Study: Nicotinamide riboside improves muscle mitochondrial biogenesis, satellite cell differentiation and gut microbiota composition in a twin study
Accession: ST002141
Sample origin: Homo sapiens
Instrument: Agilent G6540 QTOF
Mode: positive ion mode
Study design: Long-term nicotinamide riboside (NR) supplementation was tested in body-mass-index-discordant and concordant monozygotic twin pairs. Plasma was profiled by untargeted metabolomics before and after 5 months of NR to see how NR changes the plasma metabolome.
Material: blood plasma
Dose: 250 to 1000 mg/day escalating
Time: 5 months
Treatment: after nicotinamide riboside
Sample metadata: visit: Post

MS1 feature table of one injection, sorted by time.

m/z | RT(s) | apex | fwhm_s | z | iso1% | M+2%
672.290 | 82 | 1.6e3 | 3 | 1 | 41 | -
302.196 | 82 | 1.3e3 | 2 | - | - | -
1567.064 | 82 | 9.8e2 | 2 | 1 | 54 | 55
237.232 | 82 | 5.7e2 | 5 | - | - | -
72.044 | 82 | 5.0e2 | 4 | - | - | -
1589.047 | 82 | 4.4e2 | 2 | - | - | -
416.316 | 83 | 1.3e3 | 4 | - | - | -
151.061 | 83 | 1.3e3 | 3 | - | - | -
187.097 | 83 | 6.9e2 | 4 | - | - | -
621.273 | 84 | 8.5e2 | 4 | - | - | -
336.312 | 84 | 7.4e2 | 9 | - | - | -
417.318 | 84 | 7.4e2 | 5 | - | - | -
169.096 | 84 | 6.2e2 | 4 | - | - | -
1565.051 | 84 | 6.0e2 | 3 | 1 | 88 | -
534.357 | 84 | 5.6e2 | 5 | - | - | -
219.013 | 84 | 5.0e2 | 6 | - | - | -
1106.616 | 84 | 2.0e3 | 2 | 1 | 71 | -
583.255 | 84 | 9.9e2 | 3 | - | - | -
584.262 | 84 | 7.6e2 | 3 | - | - | -
564.311 | 84 | 5.5e2 | 4 | - | - | -
682.328 | 85 | 2.3e3 | 3 | 1 | 34 | -
502.330 | 86 | 1.9e3 | 3 | - | - | -
558.295 | 86 | 1.6e3 | 4 | 1 | 54 | -
1068.585 | 86 | 5.4e2 | 4 | - | - | -
963.641 | 86 | 2.0e3 | 4 | 1 | 56 | -
1535.001 | 86 | 1.3e3 | 2 | - | - | -
1537.017 | 86 | 1.3e3 | 3 | 1 | 63 | 52
1043.132 | 86 | 6.8e2 | 2 | - | - | -
296.150 | 86 | 6.7e2 | 4 | - | - | -
1030.127 | 87 | 8.6e2 | 4 | 2 | 186 | -
104.107 | 87 | 8.0e2 | 7 | - | - | -
671.324 | 87 | 7.3e2 | 4 | - | - | -
599.439 | 87 | 7.3e2 | 3 | - | - | -
783.467 | 87 | 7.0e2 | 2 | - | - | -
1532.986 | 87 | 5.5e2 | 4 | - | - | -
1035.636 | 87 | 3.9e2 | 7 | - | - | -
166.063 | 87 | 2.3e3 | 6 | - | - | -
1029.625 | 87 | 1.7e3 | 4 | 1 | 94 | 68
1277.900 | 87 | 7.4e2 | 6 | 1 | 68 | -
469.390 | 87 | 5.7e2 | 2 | - | - | -
554.392 | 88 | 2.1e3 | 4 | - | - | -
1018.126 | 88 | 2.0e3 | 3 | 1 | 86 | -
313.273 | 88 | 1.9e3 | 4 | 1 | 30 | -
1044.580 | 88 | 1.6e3 | 4 | 1 | 50 | 26
1508.984 | 88 | 1.5e3 | 4 | 1 | 100 | -
770.462 | 88 | 1.4e3 | 3 | 2 | 105 | -
1253.899 | 88 | 7.8e2 | 4 | 1 | 71 | -
596.262 | 88 | 7.5e2 | 4 | - | - | -
200.140 | 89 | 2.2e3 | 6 | - | - | -
1484.989 | 89 | 1.8e3 | 4 | 1 | 91 | -
163.123 | 89 | 1.3e3 | 2 | - | - | -
506.322 | 89 | 7.8e2 | 4 | - | - | -
228.171 | 89 | 7.5e2 | 5 | - | - | -
523.296 | 89 | 7.0e2 | 4 | - | - | -
1265.788 | 89 | 6.1e2 | 3 | - | - | -
540.305 | 89 | 5.2e2 | 10 | - | - | -
1017.124 | 89 | 8.6e2 | 2 | - | - | -
384.770 | 89 | 7.5e2 | 6 | - | - | -
1506.969 | 89 | 6.8e2 | 3 | - | - | -
552.378 | 89 | 4.4e2 | 3 | - | - | -
532.281 | 90 | 1.9e3 | 4 | - | - | -
476.313 | 90 | 1.6e3 | 4 | - | - | -
595.256 | 90 | 1.5e3 | 6 | - | - | -
208.133 | 90 | 1.3e3 | 4 | - | - | -
1001.661 | 90 | 1.0e3 | 2 | 1 | 45 | -
585.226 | 90 | 9.8e2 | 3 | - | - | -
318.228 | 90 | 6.4e2 | 6 | - | - | -
702.540 | 90 | 6.3e2 | 33 | - | - | -
1027.608 | 90 | 4.9e2 | 4 | - | - | -
1043.575 | 90 | 4.7e2 | 3 | - | - | -
156.112 | 90 | 4.6e2 | 34 | - | - | -
975.648 | 90 | 1.9e3 | 2 | 1 | 60 | -
509.342 | 90 | 1.9e3 | 2 | - | - | -
330.227 | 90 | 8.0e2 | 5 | - | - | -
160.097 | 90 | 7.7e2 | 7 | - | - | -
157.171 | 90 | 6.9e2 | 2 | - | - | -
220.134 | 90 | 5.3e2 | 3 | - | - | -
593.243 | 90 | 4.4e2 | 2 | - | - | -
640.318 | 91 | 2.0e3 | 4 | 1 | 29 | -
227.176 | 91 | 1.0e3 | 5 | - | - | -
574.317 | 91 | 9.9e2 | 4 | - | - | -
251.154 | 91 | 5.1e2 | 10 | - | - | -
193.142 | 91 | 5.1e2 | 9 | - | - | -
560.311 | 91 | 4.9e2 | 3 | - | - | -
1009.624 | 91 | 4.9e2 | 3 | - | - | -
119.089 | 91 | 4.2e2 | 4 | - | - | -
266.138 | 92 | 1.1e3 | 3 | - | - | -
504.336 | 92 | 6.0e2 | 7 | - | - | -
1206.428 | 92 | 5.5e2 | 2 | - | - | -
631.176 | 92 | 5.5e2 | 7 | - | - | -
811.605 | 92 | 5.1e2 | 9 | - | - | -
243.208 | 92 | 4.7e2 | 4 | - | - | -
288.217 | 92 | 4.6e2 | 9 | - | - | -
250.105 | 92 | 2.2e3 | 3 | - | - | -
181.084 | 92 | 1.5e3 | 2 | - | - | -
129.102 | 92 | 9.3e2 | 24 | - | - | -
480.309 | 92 | 8.7e2 | 4 | - | - | -
586.274 | 92 | 7.9e2 | 4 | - | - | -
399.160 | 92 | 6.0e2 | 2 | - | - | -
632.183 | 92 | 5.7e2 | 4 | - | - | -
710.206 | 92 | 4.6e2 | 16 | 1 | 51 | -
440.381 | 92 | 4.6e2 | 17 | - | - | -
1204.426 | 92 | 4.5e2 | 4 | - | - | -
385.350 | 92 | 4.4e2 | 5 | - | - | -
515.410 | 92 | 4.4e2 | 8 | - | - | -
630.177 | 92 | 4.0e2 | 4 | - | - | -
205.065 | 93 | 8.9e2 | 9 | - | - | -
493.298 | 93 | 6.9e2 | 4 | - | - | -
526.376 | 93 | 5.7e2 | 7 | - | - | -
378.324 | 93 | 5.5e2 | 4 | - | - | -
813.010 | 93 | 5.1e2 | 3 | - | - | -
533.285 | 93 | 4.8e2 | 10 | - | - | -
659.512 | 93 | 4.7e2 | 37 | - | - | -
372.273 | 93 | 4.6e2 | 22 | - | - | -
234.222 | 93 | 4.1e2 | 21 | - | - | -
480.342 | 93 | 1.1e3 | 4 | - | - | -
475.282 | 93 | 8.6e2 | 4 | - | - | -
203.064 | 93 | 8.2e2 | 5 | - | - | -
243.135 | 93 | 7.1e2 | 9 | - | - | -
285.298 | 93 | 6.2e2 | 9 | - | - | -
311.316 | 93 | 6.1e2 | 5 | - | - | -
454.378 | 93 | 4.1e2 | 4 | - | - | -
961.624 | 94 | 9.9e2 | 5 | - | - | -
226.180 | 94 | 8.7e2 | 9 | - | - | -
146.060 | 94 | 8.0e2 | 4 | - | - | -
146.027 | 94 | 6.2e2 | 7 | - | - | -
985.621 | 94 | 4.6e2 | 3 | - | - | -
319.282 | 94 | 4.3e2 | 5 | - | - | -
506.263 | 95 | 2.1e3 | 2 | - | - | -
322.285 | 95 | 7.2e2 | 21 | - | - | -
162.077 | 95 | 7.1e2 | 3 | - | - | -
258.111 | 95 | 5.5e2 | 3 | - | - | -
243.206 | 95 | 5.5e2 | 3 | - | - | -
683.072 | 95 | 5.2e2 | 2 | - | - | -
150.127 | 95 | 5.1e2 | 31 | - | - | -
139.050 | 95 | 4.3e2 | 8 | - | - | -
244.190 | 95 | 1.4e3 | 10 | - | - | -
227.172 | 95 | 1.0e3 | 7 | - | - | -
199.131 | 95 | 7.3e2 | 8 | - | - | -
391.285 | 95 | 6.3e2 | 7 | - | - | -
500.303 | 95 | 6.1e2 | 2 | - | - | -
213.143 | 95 | 4.0e2 | 5 | - | - | -
522.287 | 96 | 9.6e2 | 3 | - | - | -
312.156 | 96 | 6.5e2 | 12 | - | - | -
595.254 | 96 | 5.4e2 | 4 | - | - | -
290.161 | 97 | 1.2e3 | 3 | - | - | -
409.372 | 97 | 8.6e2 | 24 | - | - | -
601.470 | 97 | 4.8e2 | 7 | - | - | -
466.293 | 97 | 1.8e3 | 5 | - | - | -
585.226 | 97 | 5.3e2 | 12 | - | - | -
467.290 | 97 | 4.8e2 | 4 | - | - | -
325.201 | 97 | 4.5e2 | 7 | - | - | -
289.293 | 97 | 4.3e2 | 13 | - | - | -
176.143 | 97 | 4.2e2 | 4 | - | - | -
540.367 | 97 | 4.0e2 | 7 | - | - | -
254.117 | 98 | 7.9e2 | 7 | - | - | -
301.187 | 98 | 6.2e2 | 5 | - | - | -
391.345 | 98 | 5.8e2 | 10 | - | - | -
90.935 | 98 | 5.0e2 | 27 | - | - | -
371.166 | 98 | 4.5e2 | 3 | - | - | -
279.131 | 98 | 8.5e2 | 4 | - | - | -
136.050 | 98 | 5.1e2 | 12 | - | - | -
262.253 | 98 | 4.9e2 | 20 | - | - | -
223.216 | 98 | 4.5e2 | 24 | - | - | -
292.155 | 99 | 6.5e2 | 3 | - | - | -
242.221 | 99 | 4.8e2 | 15 | - | - | -
316.323 | 100 | 6.0e2 | 7 | - | - | -
364.141 | 100 | 3.9e2 | 9 | - | - | -
333.300 | 100 | 8.0e2 | 20 | - | - | -
336.312 | 100 | 7.8e2 | 4 | - | - | -
488.311 | 100 | 3.9e2 | 5 | - | - | -
466.328 | 101 | 1.8e3 | 4 | 1 | 24 | -
372.346 | 101 | 4.8e2 | 10 | - | - | -
530.324 | 101 | 4.4e2 | 4 | - | - | -
191.117 | 101 | 4.3e2 | 2 | - | - | -
484.406 | 101 | 4.2e2 | 18 | - | - | -
454.372 | 101 | 5.2e2 | 6 | - | - | -
542.430 | 101 | 4.0e2 | 5 | - | - | -
777.692 | 102 | 1.0e3 | 4 | - | - | -
145.075 | 102 | 4.0e2 | 6 | - | - | -
484.388 | 102 | 4.0e2 | 7 | - | - | -
126.109 | 102 | 3.8e2 | 4 | - | - | -
195.149 | 103 | 7.1e2 | 9 | - | - | -
197.130 | 103 | 5.6e2 | 4 | - | - | -
272.233 | 103 | 4.7e2 | 9 | - | - | -
538.534 | 103 | 4.4e2 | 5 | - | - | -
464.313 | 103 | 2.3e3 | 5 | 1 | 27 | -
381.340 | 103 | 1.0e3 | 13 | - | - | -
154.074 | 103 | 7.2e2 | 4 | - | - | -
88.075 | 103 | 7.0e2 | 4 | - | - | -
283.107 | 103 | 6.3e2 | 2 | - | - | -
234.043 | 103 | 5.4e2 | 2 | - | - | -
408.332 | 103 | 4.2e2 | 2 | - | - | -
585.277 | 103 | 4.0e2 | 6 | - | - | -
170.128 | 103 | 3.8e2 | 10 | - | - | -
346.223 | 104 | 1.9e3 | 4 | - | - | -
440.278 | 104 | 1.2e3 | 5 | - | - | -
548.274 | 104 | 1.1e3 | 4 | - | - | -
173.081 | 104 | 1.1e3 | 3 | - | - | -
528.307 | 104 | 9.9e2 | 6 | - | - | -
